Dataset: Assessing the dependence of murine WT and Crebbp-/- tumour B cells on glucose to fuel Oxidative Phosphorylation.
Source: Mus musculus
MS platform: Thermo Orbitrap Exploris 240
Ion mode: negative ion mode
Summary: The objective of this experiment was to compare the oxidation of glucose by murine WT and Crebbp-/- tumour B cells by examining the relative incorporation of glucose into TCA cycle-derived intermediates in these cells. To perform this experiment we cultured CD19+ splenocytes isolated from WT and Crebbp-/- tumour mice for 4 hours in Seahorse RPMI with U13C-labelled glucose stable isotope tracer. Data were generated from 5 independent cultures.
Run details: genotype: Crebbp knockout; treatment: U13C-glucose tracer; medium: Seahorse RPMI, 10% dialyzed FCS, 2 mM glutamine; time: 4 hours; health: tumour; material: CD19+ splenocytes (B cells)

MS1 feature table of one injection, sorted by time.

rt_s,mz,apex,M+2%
545,460.006,5.5e4,-
545,353.095,4.3e4,-
545,160.025,3.9e4,-
545,355.933,3.7e4,-
546,272.883,4.5e5,-
546,195.906,3.2e5,-
546,661.046,2.0e5,-
546,542.009,1.2e5,-
546,273.883,8.8e4,-
547,333.059,4.2e5,-
547,259.971,3.7e5,-
547,297.956,3.5e5,-
547,400.990,2.9e5,-
547,219.978,2.6e5,-
547,379.008,2.3e5,-
547,520.027,1.5e5,-
547,275.936,8.4e4,-
547,449.077,8.0e4,-
547,335.966,3.8e5,-
547,357.947,2.9e5,-
547,455.924,1.7e5,-
547,314.880,1.5e5,-
547,476.985,1.5e5,-
547,404.053,3.9e4,-
548,672.939,4.5e5,-
548,770.916,4.0e5,-
548,574.962,2.7e5,-
548,523.999,2.5e5,-
548,555.865,2.0e5,-
548,553.901,1.8e5,-
548,651.879,1.7e5,-
548,529.016,1.6e5,-
548,457.888,4.9e4,-
548,626.993,4.3e4,-
549,433.942,5.9e5,-
549,194.900,5.6e5,-
549,198.893,2.7e5,-
549,749.856,1.4e5,-
549,653.842,1.3e5,-
549,868.893,1.2e5,-
549,847.832,8.8e4,-
549,301.023,3.9e4,-
550,629.896,7.1e5,-
550,727.873,4.8e5,-
550,825.850,2.5e5,-
550,776.862,1.0e5,-
550,621.976,9.2e4,-
550,766.331,8.0e4,-
550,865.289,5.7e4,-
550,787.853,5.6e4,-
550,265.148,4.3e4,-
550,533.924,3.7e4,-
551,755.341,1.5e5,-
551,165.058,1.1e5,-
551,853.317,1.0e5,-
551,495.867,8.2e4,-
551,849.796,8.0e4,-
551,815.320,7.5e4,-
551,717.343,6.6e4,-
551,816.301,5.5e4,-
551,706.352,5.3e4,-
551,719.953,5.0e4,-
551,286.010,4.8e4,-
552,791.322,3.4e5,-
552,392.904,2.0e5,-
552,316.869,1.8e5,-
552,322.045,1.2e5,-
552,490.881,1.0e5,-
552,112.040,9.6e4,-
552,889.298,7.1e4,-
552,693.344,6.7e4,-
552,132.946,6.5e4,-
552,73.231,6.4e4,-
552,744.810,5.4e4,-
552,317.077,4.0e4,-
553,684.831,7.6e5,-
553,196.951,5.9e5,-
553,782.808,4.2e5,-
553,840.310,3.0e5,-
553,194.941,2.8e5,-
553,880.785,1.9e5,-
553,194.954,9.3e4,-
553,588.858,8.3e4,-
553,732.722,6.8e4,-
553,328.983,5.0e4,-
554,73.030,5.4e5,-
554,133.014,2.3e5,-
554,194.942,2.3e5,-
554,742.333,2.3e5,-
554,298.858,2.2e5,-
554,398.886,1.8e5,-
554,804.329,1.6e5,-
554,292.915,1.2e5,-
554,790.375,1.2e5,-
554,195.951,1.1e5,-
554,165.021,6.7e4,-
554,226.930,6.0e4,-
554,803.294,4.3e4,-
555,496.863,1.9e5,-
555,163.025,3.8e4,-
556,178.884,2.5e5,-
556,806.753,1.4e5,-
556,708.777,1.0e5,-
556,642.092,6.5e4,-
556,686.835,5.5e4,-
556,634.746,3.7e4,-
557,778.304,6.0e4,-
557,793.799,5.9e4,-
557,554.779,4.6e4,-
557,126.031,4.0e4,-
558,170.997,4.8e5,-
558,265.043,1.6e5,-
558,804.790,1.4e5,-
558,820.755,7.1e4,-
558,147.030,6.0e4,-
558,827.293,4.7e4,-
559,197.895,7.1e5,-
559,194.900,3.2e5,-
559,198.893,2.0e5,-
559,699.965,1.2e5,-
559,652.756,1.1e5,-
559,414.886,6.5e4,-
559,96.973,5.6e4,-
559,579.803,5.3e4,-
559,294.872,5.0e4,-
559,136.024,4.4e5,-
559,98.025,4.3e5,-
559,363.019,9.3e4,-
559,428.856,8.7e4,-
559,828.735,8.1e4,-
559,805.772,6.4e4,-
559,729.316,5.4e4,-
559,768.756,4.1e4,-
560,510.859,6.4e5,-
560,135.093,5.4e5,-
560,624.801,2.9e5,-
560,750.733,7.0e4,-
560,72.993,5.9e4,-
560,121.041,5.0e4,-
560,538.819,4.4e4,-
560,102.038,4.4e4,-
561,230.991,2.5e5,-
561,706.813,2.5e5,-
561,797.942,9.0e4,-
561,275.022,6.4e4,-
561,836.960,5.6e4,-
562,445.053,7.3e5,-
562,608.836,4.2e5,-
562,71.014,2.7e5,-
562,450.070,1.9e5,-
562,238.977,8.3e4,-
562,543.030,7.1e4,-
562,718.786,6.4e4,-
562,641.007,5.6e4,-
562,681.771,5.2e4,-
562,118.014,4.8e4,-
562,726.769,4.5e4,-
562,816.762,3.7e4,-
563,165.058,1.2e5,-
563,722.778,1.1e5,-
563,738.984,8.1e4,-
563,612.803,8.0e4,-
563,458.853,7.2e4,-
563,137.028,5.4e4,-
563,669.797,4.9e4,-
563,826.772,4.8e4,-
564,96.972,2.0e5,-
564,629.135,1.2e5,-
564,730.759,1.1e5,-
564,638.165,7.1e4,-
564,505.015,4.8e4,-
564,779.747,4.3e4,-
565,197.895,6.4e5,-
565,178.884,5.5e5,-
565,601.988,3.9e5,-
565,194.900,2.8e5,-
565,198.893,1.5e5,-
565,727.112,5.0e4,-
565,213.077,4.3e4,-
566,91.022,5.0e5,-
566,158.925,2.8e5,-
566,526.824,2.3e5,-
566,172.001,1.1e5,-
566,510.847,6.3e4,-
566,269.978,4.9e4,-
567,677.780,5.7e4,-
567,282.995,4.6e4,-
567,296.895,4.6e4,-
567,628.792,4.2e4,-
567,512.863,4.0e4,-
567,455.924,3.9e4,-
567,583.794,3.7e4,-
567,767.774,3.7e4,-
568,728.796,8.9e4,-
568,744.760,6.8e4,-
568,666.757,6.0e4,-
568,842.737,4.1e4,-
569,534.805,2.3e5,-
569,632.782,2.0e5,-
569,436.828,7.5e4,-
569,723.910,4.8e4,-
569,654.763,3.7e4,-
570,432.856,2.2e5,-
570,304.992,1.2e5,-
570,819.925,7.5e4,-
570,572.790,7.3e4,-
570,296.057,4.9e4,-
570,545.071,4.3e4,-
570,262.033,4.2e4,-
570,189.052,3.9e4,-
571,330.870,1.7e5,-
571,540.054,7.4e4,-
571,330.879,6.5e4,-
571,402.968,4.6e4,-
571,480.982,3.8e4,-
572,504.011,4.8e5,-
572,630.818,1.7e5,-
572,335.879,6.4e4,-
572,312.977,5.7e4,-
572,304.982,5.3e4,-
572,426.914,4.6e4,-
572,239.060,4.5e4,-
572,688.771,4.3e4,-
572,721.948,1.1e5,-
572,347.029,4.7e4,-
572,752.740,4.4e4,-
572,314.893,4.4e4,-
572,152.986,4.2e4,-
572,518.820,4.0e4,-
573,406.034,3.1e5,-
573,532.841,1.8e5,-
573,474.813,9.5e4,-
573,423.161,6.5e4,-
573,256.910,5.9e4,-
573,794.021,4.4e4,-
574,428.847,1.9e5,-
574,652.800,4.5e4,-
575,197.895,7.1e5,-
575,178.884,6.4e5,-
575,575.081,3.5e5,-
575,274.872,3.4e5,-
575,194.900,3.1e5,-
575,570.065,2.9e5,-
575,354.839,1.8e5,-
575,198.893,1.6e5,-
575,767.022,5.1e4,-
576,568.058,3.4e5,-
576,669.045,9.7e4,-
576,450.829,9.0e4,-
576,674.062,8.6e4,-
576,285.030,7.3e4,-
576,646.782,7.0e4,-
576,287.539,6.0e4,-
576,565.048,5.9e4,-
576,789.004,5.7e4,-
576,409.145,5.7e4,-
576,696.044,5.1e4,-
576,567.054,4.7e4,-
577,548.805,9.0e4,-
577,691.027,5.9e4,-
577,312.860,4.2e4,-
577,83.025,4.1e4,-
578,454.838,1.4e5,-
578,289.115,8.0e4,-
578,232.902,4.3e4,-
578,643.944,4.2e4,-
578,387.092,4.1e4,-
579,184.002,6.5e4,-
579,574.797,4.5e4,-
579,745.892,4.0e4,-
579,554.823,3.7e4,-
579,426.013,3.7e4,-
580,198.918,2.4e5,-
580,434.864,1.7e5,-
580,623.970,1.2e5,-
580,356.861,1.1e5,-
580,525.993,1.0e5,-
580,568.780,4.7e4,-
580,545.968,4.1e4,-
580,456.846,3.8e4,-
580,137.036,3.8e4,-
581,216.928,6.2e5,-
581,73.030,5.1e5,-
581,336.888,1.4e5,-
581,136.991,1.1e5,-
582,308.057,7.4e5,-
582,236.984,9.4e4,-
583,232.893,1.4e5,-
583,460.028,7.4e4,-
584,116.929,5.5e5,-
584,367.067,8.4e4,-
584,175.036,7.2e4,-
584,117.929,6.3e4,-
584,214.883,5.5e4,-
584,500.972,3.2e5,15
584,362.051,3.2e5,-
584,407.008,1.3e5,-
584,598.949,4.9e4,-
585,706.959,5.7e4,-
586,406.005,8.2e4,-
586,821.902,4.9e4,-
586,398.027,4.3e4,-
587,603.966,5.2e5,11
587,625.948,2.6e5,-
587,608.982,2.5e5,12
587,394.846,2.0e5,-
587,701.943,1.3e5,-
587,723.927,1.3e5,-
587,255.913,8.8e4,-
587,739.889,8.6e4,-
587,728.943,7.1e4,-
587,198.992,5.6e4,-
587,647.931,5.4e4,-
587,663.894,5.1e4,-
587,744.906,4.2e4,-
588,510.002,2.7e5,-
588,532.974,1.2e5,-
588,837.867,4.8e4,-
588,761.871,4.8e4,-
589,272.883,6.2e5,-
589,296.820,5.7e5,-
589,354.839,2.2e5,-
589,350.860,2.0e5,-
589,198.893,1.6e5,-
589,275.872,1.5e5,-
589,263.475,1.1e5,-
589,185.902,5.7e4,-
590,527.958,2.4e5,14
590,543.935,1.5e5,-
590,259.022,8.4e4,-
590,356.999,7.9e4,-
590,548.952,6.6e4,-
590,646.929,5.8e4,-
590,625.934,5.7e4,-
590,360.009,5.0e4,-
590,511.014,4.1e4,-
591,170.997,7.5e5,-
591,527.970,1.4e5,-
591,265.043,1.3e5,-
591,641.912,1.3e5,-
591,363.019,1.0e5,-
591,630.965,1.0e5,-
591,514.015,9.0e4,-
591,262.033,6.5e4,-
591,265.033,6.4e4,-
591,533.977,6.1e4,-
591,815.054,4.2e4,-
591,506.007,4.0e4,-
591,745.908,3.9e4,-
592,236.903,4.3e5,-
592,645.922,6.1e4,-
592,285.973,5.5e4,-
592,346.056,4.6e4,-
592,717.077,4.0e4,-
593,187.996,5.5e5,-
593,184.986,2.8e5,12
593,352.890,1.4e5,-
593,532.987,7.1e4,-
593,345.939,4.6e4,-
593,265.973,4.6e4,-
594,168.981,1.6e5,-
594,314.961,5.6e4,-
594,742.068,5.2e4,-
594,461.160,4.6e4,-
594,272.924,3.9e4,-
595,296.869,5.7e4,-
595,332.891,5.4e4,-
595,256.917,4.0e4,-
595,303.083,3.9e4,-
596,314.880,4.0e5,-
596,265.984,5.0e4,-
596,392.857,4.1e4,-
596,358.887,3.8e4,-
597,505.998,4.8e4,-
598,274.872,7.8e5,-
598,272.883,4.3e5,-
598,296.820,2.2e5,-
598,273.883,1.2e5,-
598,192.911,9.6e4,-
598,165.058,8.7e4,-
598,390.868,3.9e4,-
599,374.847,5.2e4,-
599,315.880,4.2e4,-
599,310.053,4.1e4,-
600,428.016,1.3e5,-
600,309.061,6.4e4,-
602,172.993,4.5e4,-
603,402.011,3.4e5,-
603,332.881,4.1e4,-
603,220.900,3.9e4,-
603,499.988,3.8e4,-
604,254.904,3.0e5,-
604,407.028,1.0e5,-
605,272.883,5.7e5,-
605,195.906,3.7e5,-
605,196.885,1.9e5,-
606,387.035,4.0e5,-
606,387.044,1.4e5,-
606,271.057,1.1e5,-
606,196.923,5.4e4,-
